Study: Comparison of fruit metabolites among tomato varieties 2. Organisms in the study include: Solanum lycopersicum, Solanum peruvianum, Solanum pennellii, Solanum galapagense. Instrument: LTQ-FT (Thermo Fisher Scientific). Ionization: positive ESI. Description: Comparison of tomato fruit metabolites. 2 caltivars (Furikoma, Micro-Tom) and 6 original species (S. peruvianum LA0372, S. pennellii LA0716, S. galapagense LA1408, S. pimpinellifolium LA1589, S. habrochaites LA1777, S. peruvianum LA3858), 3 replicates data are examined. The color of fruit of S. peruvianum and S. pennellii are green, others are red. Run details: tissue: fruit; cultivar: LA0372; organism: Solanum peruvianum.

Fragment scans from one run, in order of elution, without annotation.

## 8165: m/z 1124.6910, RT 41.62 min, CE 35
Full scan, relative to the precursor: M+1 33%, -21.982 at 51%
'864.5157' '2'; '994.6013' '4'; '995.5747' '7'; '1038.6416' '3'; '1065.6582' '47'; '1066.5930' '100'; '1096.6124' '4'; '1105.6547' '12'; '1106.6246' '26'

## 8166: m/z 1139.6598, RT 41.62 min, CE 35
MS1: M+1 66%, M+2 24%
'1010.5967' '4'; '1053.5327' '3'; '1081.5431' '100'; '1082.6025' '3'; '1111.6439' '3'; '1121.6002' '37'

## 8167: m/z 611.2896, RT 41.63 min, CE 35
'195.0611' '18'; '196.1050' '10'; '197.2425' '5'; '236.2134' '8'; '237.2451' '7'; '366.2313' '11'; '367.2556' '10'; '368.2430' '5'; '369.2255' '9'; '370.1631' '8'; '397.2833' '37'; '398.2982' '69'; '399.2516' '85'; '436.1812' '5'; '437.1957' '11'; '438.1689' '13'; '448.2494' '25'; '449.2015' '76'; '450.2124' '100'; '578.5851' '8'; '579.2827' '45'; '593.2125' '6'

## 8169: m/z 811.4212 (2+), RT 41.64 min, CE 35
'308.2611' '3'; '666.2200' '12'; '680.3657' '58'; '681.3362' '3'; '722.9941' '19'; '727.9869' '4'; '736.4017' '14'; '737.0203' '100'; '737.9683' '5'; '788.3288' '18'; '789.0983' '8'; '793.6671' '12'; '802.1760' '4'; '995.4644' '3'; '1065.3547' '4'; '1066.4258' '7'; '1164.4792' '8'; '1165.5432' '19'; '1166.5223' '5'; '1221.5654' '4'; '1222.5449' '8'; '1223.5471' '3'

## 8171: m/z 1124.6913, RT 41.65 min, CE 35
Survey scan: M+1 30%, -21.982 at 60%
'994.5989' '4'; '995.6045' '7'; '1038.6104' '4'; '1065.7334' '40'; '1066.6492' '100'; '1067.8049' '2'; '1096.6215' '4'; '1105.8147' '9'; '1106.6396' '25'

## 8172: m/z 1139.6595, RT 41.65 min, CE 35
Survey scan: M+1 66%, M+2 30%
'1010.5719' '4'; '1053.5671' '3'; '1081.5513' '100'; '1082.5912' '3'; '1111.5203' '3'; '1121.6250' '39'

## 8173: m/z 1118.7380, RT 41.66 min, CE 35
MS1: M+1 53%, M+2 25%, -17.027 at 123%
'388.1390' '16'; '524.4066' '22'; '536.1768' '6'; '552.4149' '6'; '559.6312' '9'; '609.2876' '100'; '610.4348' '63'; '761.2315' '6'; '832.4510' '24'; '862.0831' '9'; '863.0708' '43'; '874.8267' '8'; '971.2712' '7'; '1038.0735' '12'; '1100.6465' '37'; '1113.2322' '31'

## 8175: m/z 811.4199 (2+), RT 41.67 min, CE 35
'456.2527' '3'; '666.2412' '13'; '666.9050' '4'; '680.4360' '60'; '681.4907' '4'; '722.9617' '18'; '728.1199' '9'; '736.7958' '100'; '737.5201' '34'; '788.4398' '28'; '793.6622' '11'; '794.5064' '4'; '802.0335' '4'; '995.4196' '4'; '1065.3586' '6'; '1066.5195' '8'; '1164.5217' '7'; '1165.6152' '21'; '1166.4785' '4'; '1221.4827' '4'; '1222.5496' '10'; '1223.5640' '4'

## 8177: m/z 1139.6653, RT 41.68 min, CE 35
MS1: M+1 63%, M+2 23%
'1010.4868' '4'; '1053.5615' '3'; '1081.5793' '100'; '1082.6587' '3'; '1111.6609' '3'; '1121.5623' '40'

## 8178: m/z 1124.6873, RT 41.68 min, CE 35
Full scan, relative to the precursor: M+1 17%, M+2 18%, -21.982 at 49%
'995.6263' '7'; '1038.6770' '4'; '1065.7528' '18'; '1066.6204' '100'; '1067.7266' '4'; '1096.7236' '5'; '1106.5737' '31'

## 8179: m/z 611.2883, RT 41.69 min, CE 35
'195.1410' '10'; '196.1872' '9'; '236.1745' '7'; '237.1151' '6'; '365.3530' '7'; '366.2286' '8'; '367.2150' '9'; '368.1969' '5'; '369.1942' '7'; '370.2250' '9'; '397.2749' '32'; '398.2593' '63'; '399.2165' '79'; '436.1774' '5'; '437.1017' '8'; '438.1371' '12'; '448.2863' '18'; '449.2621' '58'; '450.2117' '100'; '579.1918' '42'; '593.2447' '5'; '594.3025' '4'

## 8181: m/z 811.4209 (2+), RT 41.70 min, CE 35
'666.2457' '13'; '666.8795' '4'; '680.2524' '53'; '680.9796' '15'; '722.9189' '21'; '728.1310' '5'; '736.7689' '100'; '737.4339' '39'; '738.0948' '4'; '788.5356' '28'; '793.6288' '11'; '794.4630' '3'; '802.4383' '4'; '995.4209' '5'; '1065.4749' '6'; '1066.4740' '12'; '1067.5563' '3'; '1164.4734' '9'; '1165.5590' '18'; '1166.5515' '8'; '1221.5017' '4'; '1222.5380' '11'

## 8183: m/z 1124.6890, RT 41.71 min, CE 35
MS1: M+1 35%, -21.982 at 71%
'994.5304' '3'; '995.5594' '7'; '1038.6084' '3'; '1065.5859' '40'; '1066.5627' '100'; '1067.5081' '3'; '1096.7109' '4'; '1105.7407' '11'; '1106.6538' '23'

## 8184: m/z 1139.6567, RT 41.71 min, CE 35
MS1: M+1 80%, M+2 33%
'1010.4847' '4'; '1053.6863' '3'; '1081.5509' '100'; '1082.6293' '3'; '1111.6023' '3'; '1121.5809' '40'

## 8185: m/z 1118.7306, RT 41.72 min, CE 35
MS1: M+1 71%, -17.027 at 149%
'391.4413' '11'; '398.3192' '19'; '428.9408' '30'; '430.5213' '20'; '490.5407' '32'; '608.7574' '17'; '609.4744' '100'; '610.4050' '65'; '645.5095' '8'; '648.3350' '17'; '681.4667' '23'; '774.8578' '39'; '775.9191' '23'; '794.6712' '12'; '822.5575' '30'; '840.5096' '11'; '956.7031' '12'; '997.7256' '18'; '1101.9829' '55'

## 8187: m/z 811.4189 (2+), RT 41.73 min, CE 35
'308.2081' '2'; '666.2000' '10'; '666.8651' '3'; '680.3873' '49'; '681.3820' '3'; '722.7656' '11'; '723.4602' '5'; '727.8469' '3'; '736.9262' '100'; '737.9977' '5'; '788.3644' '12'; '789.0470' '6'; '793.7115' '9'; '801.8648' '3'; '995.4445' '3'; '1065.5942' '3'; '1066.4841' '5'; '1164.4456' '6'; '1165.5233' '17'; '1166.6034' '5'; '1221.4940' '3'; '1222.6018' '7'

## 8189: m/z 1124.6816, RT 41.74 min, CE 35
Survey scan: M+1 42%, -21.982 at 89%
'864.5000' '3'; '994.7568' '4'; '995.6960' '6'; '1038.6097' '5'; '1065.6147' '46'; '1066.6053' '100'; '1067.8022' '2'; '1096.5908' '3'; '1105.7595' '13'; '1106.6458' '22'

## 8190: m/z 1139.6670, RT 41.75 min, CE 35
'1010.6785' '4'; '1053.4963' '3'; '1081.5466' '100'; '1082.6215' '4'; '1111.6316' '3'; '1121.6058' '40'; '1122.4747' '2'

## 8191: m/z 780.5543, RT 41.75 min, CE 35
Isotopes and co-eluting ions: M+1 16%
'264.1977' '13'; '449.5363' '42'; '500.2659' '19'; '502.0225' '100'; '513.2764' '31'; '518.3408' '16'; '520.4604' '20'; '553.1921' '56'; '573.5137' '12'; '575.4650' '20'; '581.0796' '44'; '618.6727' '16'; '633.4088' '19'; '655.5515' '10'; '658.3904' '11'; '683.4578' '25'; '690.1317' '19'; '697.1811' '43'; '698.5641' '17'; '720.4007' '51'; '721.1632' '36'; '762.0767' '52'

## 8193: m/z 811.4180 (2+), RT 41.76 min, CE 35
'666.1957' '8'; '666.9492' '5'; '680.1977' '37'; '680.9822' '11'; '722.3875' '3'; '723.0291' '10'; '728.0109' '5'; '736.9279' '100'; '737.9448' '4'; '788.3116' '12'; '789.0370' '6'; '793.6817' '6'; '794.4874' '3'; '995.5000' '3'; '1065.4946' '3'; '1066.5439' '6'; '1164.4348' '7'; '1165.5007' '15'; '1166.4110' '5'; '1221.4927' '3'; '1222.4813' '6'; '1223.4957' '2'

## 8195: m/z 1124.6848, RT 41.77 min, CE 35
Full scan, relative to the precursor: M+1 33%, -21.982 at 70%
'864.5377' '2'; '899.5481' '2'; '995.5881' '7'; '1038.6709' '4'; '1062.7324' '2'; '1065.7634' '18'; '1066.6121' '100'; '1067.6355' '3'; '1096.7898' '3'; '1106.5392' '29'

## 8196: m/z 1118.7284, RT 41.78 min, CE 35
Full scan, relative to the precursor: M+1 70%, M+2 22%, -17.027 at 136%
'336.2748' '21'; '449.3093' '37'; '508.7299' '20'; '511.3911' '38'; '569.3727' '29'; '609.6544' '36'; '610.3939' '100'; '615.7715' '29'; '647.5913' '27'; '665.3326' '20'; '671.4758' '25'; '719.5799' '26'; '733.4388' '15'; '743.8000' '18'; '776.8109' '35'; '809.5629' '21'; '834.3451' '32'; '870.6803' '27'; '881.4297' '13'; '895.0814' '42'; '956.0579' '21'; '1100.5719' '72'

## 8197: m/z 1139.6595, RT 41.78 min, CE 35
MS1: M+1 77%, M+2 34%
'1010.5940' '4'; '1053.5168' '3'; '1081.5336' '100'; '1082.6077' '2'; '1111.5756' '3'; '1121.5693' '41'

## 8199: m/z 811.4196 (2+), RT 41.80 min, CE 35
'666.4069' '16'; '680.3735' '56'; '681.3870' '2'; '722.7398' '9'; '727.7535' '4'; '728.5411' '4'; '736.9504' '100'; '737.9020' '6'; '788.4233' '19'; '793.6582' '6'; '794.4362' '4'; '802.1406' '3'; '995.4864' '3'; '1065.5225' '3'; '1066.5038' '6'; '1067.3776' '3'; '1164.5208' '6'; '1165.6562' '14'; '1166.5767' '3'; '1221.6521' '3'; '1222.4553' '8'; '1223.5131' '4'

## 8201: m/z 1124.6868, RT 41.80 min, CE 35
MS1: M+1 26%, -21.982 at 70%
'864.5387' '3'; '995.5486' '7'; '1038.6058' '4'; '1065.7981' '33'; '1066.6189' '100'; '1067.6321' '3'; '1096.6614' '4'; '1105.5941' '5'; '1106.6060' '27'

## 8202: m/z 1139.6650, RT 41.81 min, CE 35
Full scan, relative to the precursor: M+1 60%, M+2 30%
'1010.4866' '5'; '1053.6184' '3'; '1081.5125' '100'; '1082.5942' '4'; '1111.6528' '3'; '1121.5364' '38'

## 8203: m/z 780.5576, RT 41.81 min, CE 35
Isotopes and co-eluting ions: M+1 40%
'269.2870' '5'; '331.9937' '7'; '387.2312' '16'; '478.3956' '7'; '479.2068' '7'; '486.3320' '9'; '500.3756' '14'; '518.1496' '20'; '548.5345' '100'; '596.3589' '8'; '617.4434' '6'; '618.5156' '13'; '697.2991' '16'; '720.4273' '28'; '721.4106' '10'; '722.6918' '6'; '730.9721' '8'; '734.6536' '6'; '735.3011' '11'; '748.6965' '11'; '762.0910' '12'; '763.3132' '7'

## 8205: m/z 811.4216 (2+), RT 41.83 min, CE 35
'665.8720' '2'; '666.5420' '9'; '679.9006' '14'; '680.5458' '37'; '681.4496' '4'; '722.9545' '12'; '728.5496' '4'; '736.9455' '100'; '737.9072' '3'; '788.3419' '17'; '789.0526' '6'; '793.6936' '10'; '802.1082' '4'; '995.3975' '3'; '1065.5093' '4'; '1066.4504' '6'; '1164.4945' '7'; '1165.5020' '16'; '1166.5286' '3'; '1221.6333' '3'; '1222.4960' '5'; '1223.5575' '3'

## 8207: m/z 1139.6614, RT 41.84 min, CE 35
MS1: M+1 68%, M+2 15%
'1010.5076' '4'; '1053.5791' '4'; '1081.6246' '100'; '1111.5708' '2'; '1121.5808' '41'

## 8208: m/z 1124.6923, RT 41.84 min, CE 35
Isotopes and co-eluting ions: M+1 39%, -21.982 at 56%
'864.4624' '2'; '995.5665' '7'; '1038.6429' '4'; '1065.7368' '19'; '1066.6055' '100'; '1067.5684' '3'; '1096.5391' '4'; '1106.5447' '28'
